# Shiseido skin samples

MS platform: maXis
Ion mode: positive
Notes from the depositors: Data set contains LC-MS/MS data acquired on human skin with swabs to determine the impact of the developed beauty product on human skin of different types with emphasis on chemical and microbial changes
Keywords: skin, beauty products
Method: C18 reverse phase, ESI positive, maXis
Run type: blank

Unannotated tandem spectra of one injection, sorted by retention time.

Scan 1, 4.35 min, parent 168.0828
mz 96.032 intensity 62
mz 105.038 intensity 46
mz 115.006 intensity 73
mz 116.049 intensity 24
mz 117.056 intensity 49
mz 118.046 intensity 25
mz 125.054 intensity 35
mz 126.061 intensity 22
mz 133.017 intensity 100
mz 151.028 intensity 69

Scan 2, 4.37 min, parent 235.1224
mz 110.908 intensity 22
mz 128.033 intensity 35
mz 137.027 intensity 22
mz 147.080 intensity 24
mz 151.028 intensity 24
mz 153.043 intensity 32
mz 175.063 intensity 62
mz 193.075 intensity 100
mz 193.096 intensity 26
mz 194.077 intensity 45

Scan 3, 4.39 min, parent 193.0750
mz 96.994 intensity 40
mz 101.069 intensity 31
mz 103.075 intensity 26
mz 128.984 intensity 28
mz 133.017 intensity 44
mz 133.053 intensity 31
mz 153.041 intensity 27
mz 176.103 intensity 32
mz 177.080 intensity 30
mz 193.074 intensity 100

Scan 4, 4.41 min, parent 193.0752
mz 86.956 intensity 21
mz 118.095 intensity 30
mz 126.972 intensity 25
mz 133.016 intensity 32
mz 135.028 intensity 22
mz 151.031 intensity 100
mz 168.026 intensity 23
mz 173.040 intensity 19
mz 177.089 intensity 32
mz 193.072 intensity 52

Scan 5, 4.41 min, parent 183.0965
mz 99.002 intensity 100
mz 117.014 intensity 22
mz 119.012 intensity 9
mz 123.042 intensity 12
mz 131.973 intensity 11
mz 139.052 intensity 9
mz 141.048 intensity 27
mz 160.078 intensity 10
mz 162.009 intensity 10
mz 183.097 intensity 10

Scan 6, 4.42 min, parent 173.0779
mz 95.026 intensity 9
mz 113.062 intensity 14
mz 115.007 intensity 8
mz 133.017 intensity 7
mz 151.031 intensity 9
mz 173.077 intensity 100

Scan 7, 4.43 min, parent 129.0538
mz 115.012 intensity 15
mz 129.052 intensity 100

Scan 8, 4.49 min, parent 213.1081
mz 108.076 intensity 13
mz 114.985 intensity 14
mz 153.041 intensity 11
mz 171.013 intensity 20
mz 173.006 intensity 14
mz 173.157 intensity 19
mz 195.070 intensity 13
mz 195.128 intensity 18
mz 208.000 intensity 17
mz 213.108 intensity 100

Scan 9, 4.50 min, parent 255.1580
mz 92.940 intensity 21
mz 149.134 intensity 29
mz 180.001 intensity 30
mz 193.156 intensity 26
mz 195.134 intensity 21
mz 204.944 intensity 28
mz 211.086 intensity 36
mz 217.040 intensity 27
mz 239.143 intensity 28
mz 255.162 intensity 100

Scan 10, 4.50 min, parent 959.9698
mz 251.059 intensity 27
mz 270.007 intensity 19
mz 345.229 intensity 19
mz 578.945 intensity 18
mz 624.106 intensity 18
mz 676.635 intensity 24
mz 744.790 intensity 29
mz 852.913 intensity 20
mz 958.009 intensity 36
mz 959.979 intensity 100

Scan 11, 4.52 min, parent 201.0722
mz 80.993 intensity 4
mz 102.969 intensity 4
mz 136.052 intensity 4
mz 141.958 intensity 4
mz 153.046 intensity 11
mz 161.011 intensity 4
mz 177.983 intensity 5
mz 179.025 intensity 6
mz 195.092 intensity 4
mz 201.072 intensity 100

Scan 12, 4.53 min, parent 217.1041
mz 157.047 intensity 11
mz 161.054 intensity 4
mz 163.071 intensity 5
mz 174.973 intensity 6
mz 176.057 intensity 5
mz 176.987 intensity 8
mz 193.069 intensity 6
mz 195.938 intensity 4
mz 196.043 intensity 4
mz 217.103 intensity 100

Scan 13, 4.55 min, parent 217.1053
mz 117.018 intensity 9
mz 142.999 intensity 6
mz 151.024 intensity 7
mz 157.054 intensity 5
mz 159.090 intensity 5
mz 167.071 intensity 5
mz 174.974 intensity 12
mz 179.020 intensity 6
mz 193.081 intensity 6
mz 217.102 intensity 100

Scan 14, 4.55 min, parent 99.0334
mz 80.992 intensity 100

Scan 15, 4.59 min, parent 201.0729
mz 116.959 intensity 12
mz 118.943 intensity 11
mz 132.959 intensity 2
mz 143.021 intensity 8
mz 176.981 intensity 8
mz 178.996 intensity 8
mz 179.020 intensity 14
mz 190.142 intensity 4
mz 196.100 intensity 13
mz 201.073 intensity 100

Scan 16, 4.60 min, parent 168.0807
mz 96.032 intensity 81
mz 105.039 intensity 80
mz 115.007 intensity 100
mz 116.048 intensity 72
mz 117.059 intensity 64
mz 118.045 intensity 35
mz 125.055 intensity 98
mz 126.062 intensity 71
mz 133.018 intensity 91
mz 151.033 intensity 50

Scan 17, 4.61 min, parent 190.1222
mz 97.991 intensity 51
mz 115.005 intensity 100
mz 133.104 intensity 50
mz 151.031 intensity 83
mz 165.016 intensity 48
mz 165.059 intensity 49
mz 169.033 intensity 70
mz 173.085 intensity 52
mz 176.062 intensity 90
mz 186.992 intensity 58

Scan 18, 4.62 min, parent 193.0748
mz 100.966 intensity 62
mz 117.019 intensity 56
mz 133.016 intensity 65
mz 133.085 intensity 83
mz 151.027 intensity 100
mz 153.045 intensity 78
mz 169.103 intensity 56
mz 171.986 intensity 33
mz 173.162 intensity 13
mz 191.043 intensity 69

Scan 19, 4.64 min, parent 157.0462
mz 78.024 intensity 25
mz 96.019 intensity 17
mz 96.033 intensity 21
mz 97.994 intensity 18
mz 106.121 intensity 4
mz 115.006 intensity 33
mz 120.980 intensity 5
mz 125.058 intensity 27
mz 131.037 intensity 16
mz 157.048 intensity 100

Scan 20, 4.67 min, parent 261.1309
mz 84.961 intensity 11
mz 158.971 intensity 51
mz 161.012 intensity 48
mz 179.022 intensity 100
mz 194.990 intensity 35
mz 197.034 intensity 16
mz 201.047 intensity 12
mz 219.026 intensity 22
mz 221.085 intensity 12
mz 261.130 intensity 76

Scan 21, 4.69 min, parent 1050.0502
mz 129.052 intensity 100
mz 130.056 intensity 9
mz 130.164 intensity 7
mz 791.695 intensity 7
mz 801.021 intensity 8
mz 805.691 intensity 11
mz 828.727 intensity 7
mz 944.003 intensity 9
mz 969.836 intensity 10
mz 1041.872 intensity 11

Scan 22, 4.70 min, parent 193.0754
mz 99.030 intensity 29
mz 133.014 intensity 47
mz 135.038 intensity 34
mz 151.021 intensity 31
mz 153.045 intensity 26
mz 173.049 intensity 23
mz 175.064 intensity 59
mz 177.078 intensity 24
mz 177.113 intensity 32
mz 193.073 intensity 100

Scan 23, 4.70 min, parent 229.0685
mz 122.885 intensity 3
mz 129.054 intensity 13
mz 137.052 intensity 10
mz 169.083 intensity 16
mz 171.103 intensity 10
mz 191.937 intensity 14
mz 207.114 intensity 16
mz 213.039 intensity 10
mz 213.080 intensity 11
mz 229.070 intensity 100

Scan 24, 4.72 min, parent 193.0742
mz 115.008 intensity 15
mz 120.046 intensity 24
mz 151.001 intensity 15
mz 151.024 intensity 72
mz 152.032 intensity 21
mz 175.077 intensity 18
mz 176.058 intensity 22
mz 177.073 intensity 15
mz 177.118 intensity 22
mz 193.077 intensity 100

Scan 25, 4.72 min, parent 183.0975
mz 97.009 intensity 29
mz 99.004 intensity 98
mz 119.068 intensity 34
mz 139.054 intensity 27
mz 141.051 intensity 100
mz 149.004 intensity 20
mz 151.110 intensity 20
mz 165.103 intensity 27
mz 166.086 intensity 18
mz 181.038 intensity 24

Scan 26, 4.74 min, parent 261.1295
mz 143.002 intensity 15
mz 158.963 intensity 29
mz 161.009 intensity 29
mz 176.983 intensity 16
mz 179.021 intensity 80
mz 194.992 intensity 40
mz 215.082 intensity 11
mz 219.029 intensity 19
mz 221.063 intensity 12
mz 261.130 intensity 100

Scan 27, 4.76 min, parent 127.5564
mz 127.080 intensity 100

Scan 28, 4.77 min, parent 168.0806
mz 96.035 intensity 51
mz 105.037 intensity 60
mz 109.041 intensity 25
mz 115.006 intensity 100
mz 116.049 intensity 67
mz 117.054 intensity 25
mz 117.953 intensity 24
mz 126.062 intensity 39
mz 133.017 intensity 53
mz 151.025 intensity 67

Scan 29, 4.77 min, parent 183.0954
mz 97.009 intensity 3
mz 99.004 intensity 100
mz 100.998 intensity 29
mz 129.087 intensity 20
mz 133.050 intensity 19
mz 141.048 intensity 99
mz 141.091 intensity 26
mz 142.056 intensity 32
mz 179.018 intensity 28
mz 179.087 intensity 10

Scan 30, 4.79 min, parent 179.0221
mz 97.006 intensity 100
mz 102.969 intensity 58
mz 120.962 intensity 68
mz 121.121 intensity 49
mz 133.086 intensity 41
mz 135.091 intensity 39
mz 137.041 intensity 72
mz 139.055 intensity 46
mz 161.012 intensity 60
mz 163.031 intensity 76

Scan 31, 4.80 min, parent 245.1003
mz 84.957 intensity 10
mz 120.983 intensity 9
mz 163.026 intensity 11
mz 177.070 intensity 10
mz 179.022 intensity 17
mz 181.043 intensity 9
mz 204.052 intensity 10
mz 205.010 intensity 10
mz 226.186 intensity 9
mz 245.099 intensity 100

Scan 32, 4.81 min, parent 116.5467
mz 116.071 intensity 93
mz 116.109 intensity 100

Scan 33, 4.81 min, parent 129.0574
mz 105.039 intensity 100

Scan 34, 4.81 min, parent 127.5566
mz 89.860 intensity 12
mz 93.460 intensity 12
mz 107.543 intensity 77
mz 117.559 intensity 100

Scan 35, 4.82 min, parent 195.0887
mz 115.007 intensity 60
mz 117.088 intensity 30
mz 135.032 intensity 32
mz 135.067 intensity 27
mz 136.071 intensity 100
mz 153.044 intensity 29
mz 177.107 intensity 42
mz 179.096 intensity 61
mz 193.074 intensity 79
mz 195.091 intensity 67

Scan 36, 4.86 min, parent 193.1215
mz 103.043 intensity 24
mz 132.994 intensity 25
mz 133.018 intensity 60
mz 151.028 intensity 43
mz 153.050 intensity 26
mz 155.043 intensity 24
mz 168.030 intensity 24
mz 169.016 intensity 26
mz 175.064 intensity 56
mz 193.123 intensity 100

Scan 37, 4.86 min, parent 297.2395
mz 117.096 intensity 18
mz 134.101 intensity 17
mz 173.081 intensity 16
mz 191.041 intensity 15
mz 251.016 intensity 16
mz 255.228 intensity 13
mz 263.139 intensity 16
mz 279.218 intensity 17
mz 295.259 intensity 13
mz 297.241 intensity 100

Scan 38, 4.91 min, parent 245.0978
mz 125.995 intensity 14
mz 133.009 intensity 8
mz 160.967 intensity 7
mz 162.005 intensity 11
mz 169.045 intensity 9
mz 181.042 intensity 10
mz 203.031 intensity 8
mz 205.090 intensity 8
mz 215.101 intensity 12
mz 245.100 intensity 100

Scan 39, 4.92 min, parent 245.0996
mz 136.000 intensity 9
mz 147.080 intensity 10
mz 162.005 intensity 7
mz 181.038 intensity 12
mz 185.073 intensity 8
mz 186.998 intensity 11
mz 203.029 intensity 18
mz 204.019 intensity 8
mz 229.110 intensity 7
mz 245.098 intensity 100

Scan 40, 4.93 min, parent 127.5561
mz 94.944 intensity 15
mz 110.107 intensity 100

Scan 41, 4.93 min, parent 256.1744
mz 97.103 intensity 67
mz 111.987 intensity 100
mz 134.088 intensity 65
mz 137.093 intensity 52
mz 152.995 intensity 81
mz 192.073 intensity 55
mz 195.086 intensity 71
mz 208.986 intensity 96
mz 224.210 intensity 56
mz 239.150 intensity 95

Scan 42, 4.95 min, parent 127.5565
mz 99.091 intensity 96
mz 105.038 intensity 100

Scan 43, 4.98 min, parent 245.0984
mz 145.036 intensity 5
mz 158.024 intensity 10
mz 162.006 intensity 10
mz 181.036 intensity 6
mz 182.094 intensity 6
mz 188.151 intensity 12
mz 194.945 intensity 9
mz 227.170 intensity 4
mz 233.133 intensity 7
mz 245.100 intensity 100

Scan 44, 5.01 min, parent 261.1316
mz 161.010 intensity 52
mz 163.043 intensity 9
mz 175.979 intensity 7
mz 176.983 intensity 33
mz 179.022 intensity 75
mz 194.989 intensity 23
mz 196.003 intensity 7
mz 197.031 intensity 8
mz 219.027 intensity 22
mz 261.131 intensity 100

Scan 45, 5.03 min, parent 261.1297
mz 144.996 intensity 8
mz 161.010 intensity 25
mz 176.978 intensity 40
mz 177.984 intensity 11
mz 179.023 intensity 61
mz 194.993 intensity 23
mz 217.113 intensity 9
mz 219.034 intensity 9
mz 219.057 intensity 11
mz 261.129 intensity 100

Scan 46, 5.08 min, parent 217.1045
mz 111.120 intensity 9
mz 117.030 intensity 8
mz 117.954 intensity 14
mz 138.965 intensity 8
mz 151.030 intensity 7
mz 154.959 intensity 9
mz 177.005 intensity 10
mz 177.103 intensity 8
mz 191.038 intensity 7
mz 217.106 intensity 100

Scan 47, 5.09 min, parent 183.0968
mz 99.002 intensity 100
mz 117.012 intensity 23
mz 141.050 intensity 74
mz 142.054 intensity 11
mz 149.009 intensity 14
mz 154.068 intensity 4
mz 163.020 intensity 20

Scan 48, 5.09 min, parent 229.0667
mz 90.906 intensity 12
mz 97.101 intensity 17
mz 118.878 intensity 3
mz 137.099 intensity 16
mz 167.982 intensity 6
mz 173.040 intensity 17
mz 188.989 intensity 16
mz 212.928 intensity 11
mz 229.070 intensity 100

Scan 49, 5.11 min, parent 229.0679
mz 127.043 intensity 7
mz 170.011 intensity 45
mz 182.999 intensity 44
mz 186.997 intensity 44
mz 188.039 intensity 51
mz 188.079 intensity 100

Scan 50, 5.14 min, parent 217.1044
mz 157.049 intensity 12
mz 172.082 intensity 4
mz 174.035 intensity 7
mz 179.027 intensity 5
mz 191.021 intensity 6
mz 198.047 intensity 6
mz 200.091 intensity 3
mz 217.105 intensity 100

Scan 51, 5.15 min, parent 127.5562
mz 90.947 intensity 55
mz 108.897 intensity 14
mz 113.969 intensity 54
mz 116.550 intensity 100
mz 117.548 intensity 98
mz 118.223 intensity 56

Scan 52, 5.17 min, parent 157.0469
mz 78.022 intensity 21
mz 97.090 intensity 10
mz 105.039 intensity 42
mz 115.005 intensity 9
mz 116.003 intensity 11
mz 125.056 intensity 13
mz 133.997 intensity 10
mz 151.021 intensity 9
mz 152.035 intensity 9
mz 157.049 intensity 100

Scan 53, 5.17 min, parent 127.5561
mz 93.056 intensity 100
mz 115.009 intensity 100

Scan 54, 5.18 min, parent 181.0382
mz 97.009 intensity 29
mz 105.072 intensity 20
mz 117.016 intensity 23
mz 132.023 intensity 34
mz 139.055 intensity 69
mz 145.016 intensity 18
mz 159.057 intensity 21
mz 163.005 intensity 18
mz 163.031 intensity 68
mz 181.034 intensity 100

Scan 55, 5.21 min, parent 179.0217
mz 84.960 intensity 34
mz 102.972 intensity 26
mz 131.979 intensity 28
mz 137.039 intensity 22
mz 154.961 intensity 19
mz 161.014 intensity 100
mz 161.040 intensity 29
mz 167.095 intensity 27
mz 177.100 intensity 25
mz 179.025 intensity 99

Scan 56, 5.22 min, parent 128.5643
mz 85.038 intensity 100
mz 111.045 intensity 62
mz 116.043 intensity 40

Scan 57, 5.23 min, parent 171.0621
mz 110.079 intensity 8
mz 116.053 intensity 7
mz 119.001 intensity 10
mz 128.056 intensity 14
mz 128.072 intensity 10
mz 131.088 intensity 10
mz 134.013 intensity 8
mz 139.020 intensity 11
mz 153.037 intensity 9
mz 171.061 intensity 100

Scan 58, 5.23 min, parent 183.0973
mz 80.991 intensity 21
mz 99.003 intensity 100
mz 100.991 intensity 12
mz 117.009 intensity 32
mz 125.056 intensity 19
mz 141.036 intensity 21
mz 141.056 intensity 25
mz 159.058 intensity 17
mz 160.065 intensity 21
mz 180.053 intensity 20

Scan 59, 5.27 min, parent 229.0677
mz 130.085 intensity 11
mz 165.052 intensity 10
mz 169.159 intensity 15
mz 170.987 intensity 8
mz 183.172 intensity 10
mz 187.081 intensity 9
mz 198.137 intensity 4
mz 199.049 intensity 11
mz 217.122 intensity 12
mz 229.069 intensity 100

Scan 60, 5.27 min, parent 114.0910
mz 113.061 intensity 16
mz 114.066 intensity 17
mz 114.090 intensity 100
